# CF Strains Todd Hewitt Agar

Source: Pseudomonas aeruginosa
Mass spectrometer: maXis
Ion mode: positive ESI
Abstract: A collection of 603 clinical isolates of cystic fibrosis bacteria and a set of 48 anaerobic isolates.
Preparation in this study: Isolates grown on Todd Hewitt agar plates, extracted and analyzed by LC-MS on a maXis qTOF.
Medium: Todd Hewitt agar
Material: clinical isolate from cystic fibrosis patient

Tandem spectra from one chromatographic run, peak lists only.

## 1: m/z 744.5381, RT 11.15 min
# m/z (Th)|Int.
744.536|100
742.523|34
706.494|8
660.981|6
633.755|6
632.418|15
631.400|8
630.400|8
521.351|6
516.375|6
362.179|7
344.181|6
337.115|6
326.272|6
308.150|7
291.148|9
283.175|6
229.953|6
213.073|7
207.129|7
179.105|6
115.074|7

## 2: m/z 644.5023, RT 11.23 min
# m/z (Th)|Int.
642.410|18
641.434|48
612.393|17
589.424|17
576.234|18
528.021|18
455.662|16
455.331|24
446.991|18
406.235|17
343.215|40
254.078|16
253.070|25
232.094|16
231.086|25
229.079|16
214.080|27
213.075|100
211.057|19
209.076|16
203.067|22
195.068|20

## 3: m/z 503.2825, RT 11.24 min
# m/z (Th)|Int.
503.280|100
501.385|12
501.343|13
460.287|11
459.407|11
457.326|12
457.282|27
422.207|14
411.270|13
400.236|13
399.227|13
371.161|12
283.087|11
269.125|14
233.116|11
213.009|13
198.921|12
184.889|12
176.065|13
162.050|16
125.096|12
90.978|13

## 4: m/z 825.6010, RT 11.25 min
# m/z (Th)|Int.
825.593|100
822.593|19
822.531|18
770.543|23
661.460|19
658.421|20
583.376|18
486.353|26
478.316|22
446.344|21
419.935|18
374.154|20
360.142|18
352.175|29
334.167|56
332.147|17
329.258|18
318.987|17
306.170|18
298.922|17
286.140|22
273.188|21

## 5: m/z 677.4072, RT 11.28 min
# m/z (Th)|Int.
677.408|100
675.485|10
674.488|21
663.456|14
615.476|14
551.323|11
536.317|13
534.445|11
516.085|11
504.366|11
482.408|12
437.373|10
378.316|13
329.237|14
313.025|14
247.003|14
215.063|12
184.884|10
177.068|13
177.009|11
176.066|12
174.115|12

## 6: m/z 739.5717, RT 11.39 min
# m/z (Th)|Int.
737.505|42
736.537|20
736.471|24
632.420|21
576.431|40
575.427|63
570.371|20
518.427|16
518.265|21
467.209|29
409.853|18
382.022|16
326.159|24
325.095|18
308.150|100
307.142|21
280.153|29
266.131|17
251.089|43
233.175|16
206.161|18
120.966|21

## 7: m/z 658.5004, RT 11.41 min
# m/z (Th)|Int.
658.502|100
656.575|7
656.486|67
656.411|5
654.460|4
549.344|7
547.381|6
546.376|15
545.365|10
544.361|25
489.316|4
434.256|6
433.244|6
432.242|5
370.232|5
350.014|4
320.117|5
318.913|4
298.074|5
293.180|8
225.076|10
177.094|5

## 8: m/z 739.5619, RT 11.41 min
# m/z (Th)|Int.
739.555|98
736.615|26
736.492|37
736.462|33
682.509|23
630.427|22
607.391|24
576.426|32
575.431|87
515.315|24
391.276|25
309.151|25
308.146|100
306.135|39
302.206|25
290.138|34
280.154|35
273.879|29
269.100|31
251.091|41
216.947|22
164.004|34

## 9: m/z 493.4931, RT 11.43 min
# m/z (Th)|Int.
493.493|100
490.211|4
449.293|5
448.325|4
383.388|4
382.347|28
381.440|5
381.343|73
361.123|4
359.289|4
344.244|5
322.989|5
311.353|4
270.225|5
270.191|7
269.193|26
266.045|5
251.179|4
223.179|12
216.976|6
213.058|5
135.030|5

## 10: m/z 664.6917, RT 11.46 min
# m/z (Th)|Int.
664.693|26
662.979|5
662.680|48
662.623|4
662.507|6
662.058|5
661.678|100
654.171|4
603.654|6
596.278|5
577.618|4
378.383|5
312.138|6
298.118|4
297.316|4
258.247|5
257.052|5
227.165|4
215.218|6
203.191|11
95.116|5
87.074|4

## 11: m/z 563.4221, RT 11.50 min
# m/z (Th)|Int.
563.426|93
561.514|28
561.379|43
561.318|100
560.506|27
515.317|30
501.971|15
457.273|15
452.297|15
451.305|24
317.878|16
301.210|17
299.298|27
298.343|16
294.936|16
281.295|26
243.288|16
226.945|23
214.802|17
211.089|17
175.035|34
94.064|18

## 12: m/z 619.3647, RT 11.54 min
# m/z (Th)|Int.
619.365|100
617.512|14
617.455|32
617.384|11
581.651|13
573.376|13
560.399|12
481.249|15
463.955|13
405.256|11
404.292|11
371.165|12
269.249|11
242.282|14
232.894|12
215.027|14
188.100|16
176.061|20
171.100|20
158.969|11
157.107|12
144.073|17
